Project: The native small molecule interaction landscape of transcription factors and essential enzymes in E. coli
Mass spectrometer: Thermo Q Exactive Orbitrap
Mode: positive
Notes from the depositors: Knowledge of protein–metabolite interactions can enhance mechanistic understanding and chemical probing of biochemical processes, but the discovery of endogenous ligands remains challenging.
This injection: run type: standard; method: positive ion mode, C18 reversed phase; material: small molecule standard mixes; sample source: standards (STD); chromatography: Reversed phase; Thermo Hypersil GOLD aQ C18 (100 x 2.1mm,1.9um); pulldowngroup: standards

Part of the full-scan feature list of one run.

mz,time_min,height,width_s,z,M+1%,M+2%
327.217,4.51,7.2e4,9,-,-,-
209.060,4.51,6.3e4,13,-,-,-
345.227,4.51,5.9e4,5,-,-,-
300.061,4.51,3.7e4,9,-,-,-
313.078,4.51,3.7e4,8,-,-,-
467.876,4.51,3.0e4,6,-,-,-
327.078,4.53,2.1e5,5,-,-,-
443.183,4.53,1.6e5,5,-,-,-
494.406,4.53,1.2e5,6,-,-,-
371.004,4.53,8.1e4,18,-,-,-
538.432,4.53,4.7e4,5,-,-,-
288.253,4.53,4.1e4,9,-,-,-
331.189,4.53,3.1e4,15,-,-,-
299.222,4.53,3.1e4,19,-,-,-
343.304,4.53,2.3e4,6,-,-,-
281.912,4.53,2.2e4,8,-,-,-
249.112,4.53,2.1e4,6,-,-,-
259.115,4.53,2.0e4,5,-,-,-
427.118,4.54,1.8e5,6,1,25,-
244.264,4.54,1.5e5,15,1,17,-
247.206,4.54,1.1e5,8,-,-,-
221.118,4.54,1.0e5,9,-,-,-
212.238,4.54,9.8e4,8,-,-,-
415.190,4.54,8.6e4,5,-,-,-
263.164,4.54,7.4e4,9,-,-,-
186.185,4.54,4.7e4,12,-,-,-
165.055,4.54,2.6e4,6,-,-,-
205.195,4.54,2.6e4,8,-,-,-
245.078,4.54,2.1e4,8,-,-,-
323.022,4.54,2.1e4,6,-,-,-
442.302,4.54,2.0e4,8,-,-,-
285.206,4.54,2.0e4,6,-,-,-
222.000,4.54,1.7e4,5,-,-,-
180.984,4.54,1.7e4,5,-,-,-
203.107,4.56,2.0e5,5,-,-,-
161.096,4.56,1.8e5,6,-,-,-
299.162,4.56,1.3e5,8,-,-,-
311.221,4.56,5.1e4,38,-,-,-
238.144,4.56,4.3e4,4,-,-,-
315.253,4.56,3.6e4,7,-,-,-
248.901,4.56,2.0e4,5,-,-,-
296.222,4.58,2.1e5,4,1,26,-
291.159,4.58,1.3e5,5,-,-,-
257.151,4.58,8.4e4,4,-,-,-
301.178,4.58,7.2e4,9,-,-,-
217.157,4.58,6.6e4,9,-,-,-
298.274,4.58,5.9e4,6,-,-,-
338.267,4.58,4.3e4,9,-,-,-
353.105,4.58,3.1e4,4,-,-,-
351.253,4.58,2.7e4,24,-,-,-
309.908,4.58,1.8e4,4,-,-,-
319.079,4.60,8.6e4,7,-,-,-
469.141,4.62,9.7e4,4,-,-,-
317.173,4.62,8.9e4,12,-,-,-
270.316,4.62,6.3e4,8,-,-,-
493.280,4.63,8.1e4,4,-,-,-
383.242,4.63,3.6e4,9,-,-,-
393.262,4.63,3.1e4,52,-,-,-
349.237,4.63,2.9e4,79,-,-,-
213.113,4.63,2.7e4,34,-,-,-
287.221,4.65,2.2e5,5,-,-,-
199.148,4.65,2.0e5,5,-,-,-
429.260,4.65,1.9e5,4,-,-,-
255.210,4.65,1.8e5,4,-,-,-
209.132,4.65,1.8e5,5,-,-,-
493.247,4.65,1.8e5,5,-,-,-
462.218,4.65,1.6e5,5,-,-,-
241.195,4.65,1.5e5,4,-,-,-
173.961,4.65,1.4e5,6,-,-,-
273.206,4.65,1.4e5,7,-,-,-
449.274,4.65,1.4e5,5,-,-,-
227.179,4.65,1.4e5,4,-,-,-
193.122,4.65,1.3e5,7,-,-,-
465.251,4.65,1.2e5,4,-,-,-
219.138,4.65,1.2e5,7,-,-,-
167.034,4.65,1.2e5,5,-,-,-
504.217,4.65,1.2e5,4,-,-,-
299.200,4.65,1.1e5,5,-,-,-
327.253,4.65,1.1e5,8,-,-,-
301.237,4.65,1.1e5,5,-,-,-
541.228,4.65,1.0e5,4,-,-,-
183.117,4.65,9.5e4,4,-,-,-
495.239,4.65,9.4e4,4,-,-,-
225.163,4.65,8.8e4,4,-,-,-
309.257,4.65,8.7e4,4,-,-,-
415.303,4.65,8.6e4,7,-,-,-
552.194,4.65,8.3e4,4,-,-,-
283.205,4.65,7.3e4,5,-,-,-
173.132,4.65,7.2e4,5,-,-,-
239.201,4.65,6.2e4,73,-,-,-
187.148,4.65,6.0e4,6,-,-,-
554.192,4.65,5.7e4,4,-,-,-
289.216,4.65,5.5e4,7,-,-,-
271.167,4.65,5.1e4,4,-,-,-
503.187,4.65,4.7e4,4,-,-,-
255.196,4.65,4.6e4,61,-,-,-
278.248,4.65,4.2e4,15,-,-,-
350.287,4.65,4.1e4,16,-,-,-
294.243,4.65,3.9e4,13,-,-,-
189.127,4.65,3.0e4,46,-,-,-
341.232,4.65,3.0e4,23,-,-,-
467.802,4.65,2.9e4,14,-,-,-
197.081,4.65,2.9e4,50,-,-,-
240.232,4.67,2.1e5,7,-,-,-
343.295,4.67,2.0e5,5,-,-,-
509.220,4.67,2.0e5,5,-,-,-
424.306,4.67,1.9e5,4,-,-,-
490.238,4.67,1.9e5,5,-,-,-
455.384,4.67,1.4e5,4,-,-,-
185.132,4.67,1.4e5,5,-,-,-
214.253,4.67,1.4e5,15,-,-,-
215.179,4.67,1.2e5,5,-,-,-
239.179,4.67,1.1e5,4,-,-,-
489.235,4.67,1.1e5,5,-,-,-
481.224,4.67,1.1e5,4,-,-,-
550.222,4.67,1.1e5,4,-,-,-
211.148,4.67,1.1e5,6,-,-,-
287.200,4.67,1.0e5,5,-,-,-
200.237,4.67,1.0e5,7,-,-,-
443.238,4.67,9.5e4,4,-,-,-
161.132,4.67,8.6e4,6,-,-,-
557.149,4.67,8.4e4,6,-,-,-
459.219,4.67,8.2e4,4,-,-,-
157.101,4.67,8.2e4,4,-,-,-
389.268,4.67,8.1e4,5,-,-,-
171.117,4.67,8.0e4,5,-,-,-
445.188,4.67,7.8e4,4,-,-,-
201.164,4.67,7.8e4,5,-,-,-
441.209,4.67,7.6e4,5,-,-,-
411.219,4.67,7.3e4,43,-,-,-
229.158,4.67,7.3e4,4,-,-,-
559.146,4.67,6.4e4,4,-,-,-
367.246,4.67,6.1e4,20,-,-,-
609.144,4.67,6.0e4,5,-,-,-
345.136,4.67,6.0e4,6,-,-,-
599.115,4.67,6.0e4,4,-,-,-
635.160,4.67,5.1e4,4,-,-,-
186.222,4.67,4.9e4,8,-,-,-
572.205,4.67,4.9e4,4,-,-,-
205.159,4.67,4.2e4,26,-,-,-
335.240,4.67,3.5e4,32,-,-,-
285.185,4.67,3.5e4,5,-,-,-
341.269,4.67,3.2e4,29,-,-,-
197.190,4.67,3.1e4,35,-,-,-
303.195,4.67,3.1e4,21,-,-,-
193.159,4.68,1.3e5,6,-,-,-
225.185,4.68,7.8e4,42,-,-,-
285.221,4.68,7.7e4,5,-,-,-
366.261,4.68,7.0e4,6,-,-,-
326.269,4.68,6.0e4,6,-,-,-
361.200,4.68,4.7e4,11,-,-,-
281.211,4.68,4.3e4,112,-,-,-
299.295,4.68,2.6e4,31,-,-,-
349.182,4.70,5.1e4,34,-,-,-
381.226,4.70,4.0e4,22,-,-,-
414.300,4.72,8.6e4,10,-,-,-
163.075,4.72,6.5e4,13,-,-,-
365.136,4.72,4.5e4,4,-,-,-
301.285,4.72,3.2e4,10,-,-,-
323.916,4.72,2.6e4,24,-,-,-
288.253,4.73,1.4e5,6,-,-,-
431.155,4.73,6.3e4,15,-,-,-
282.884,4.73,4.1e4,24,-,-,-
205.195,4.73,2.6e4,23,-,-,-
317.211,4.75,5.9e4,19,-,-,-
417.140,4.75,3.5e4,22,-,-,-
287.164,4.75,2.9e4,17,-,-,-
381.263,4.75,2.9e4,21,-,-,-
289.180,4.75,2.6e4,23,-,-,-
442.302,4.75,2.2e4,22,-,-,-
319.263,4.75,2.0e4,7,-,-,-
269.248,4.77,1.8e5,8,1,18,-
267.172,4.77,6.5e4,7,-,-,-
207.175,4.77,5.9e4,50,-,-,-
291.230,4.77,5.3e4,10,-,-,-
209.060,4.77,4.1e4,25,-,-,-
335.166,4.77,4.1e4,10,-,-,-
289.154,4.77,2.7e4,5,-,-,-
193.971,4.77,2.0e4,21,-,-,-
180.984,4.77,2.0e4,8,-,-,-
303.232,4.79,7.5e4,8,-,-,-
223.097,4.79,7.0e4,8,-,-,-
380.132,4.79,4.4e4,5,-,-,-
363.252,4.79,2.1e4,19,-,-,-
297.206,4.79,1.9e4,11,-,-,-
399.130,4.79,1.9e4,5,-,-,-
333.243,4.79,1.8e4,8,-,-,-
189.978,4.79,1.8e4,11,-,-,-
308.029,4.79,1.8e4,9,-,-,-
313.144,4.81,1.2e5,7,-,-,-
221.154,4.81,1.0e5,9,-,-,-
310.201,4.81,7.5e4,7,-,-,-
261.221,4.81,4.0e4,89,-,-,-
375.217,4.81,2.7e4,17,-,-,-
323.022,4.81,2.3e4,9,-,-,-
248.901,4.81,1.9e4,21,-,-,-
311.295,4.81,1.9e4,8,-,-,-
335.126,4.83,1.6e5,6,-,-,-
372.233,4.83,6.4e4,10,1,39,-
529.376,4.83,4.8e4,6,-,-,-
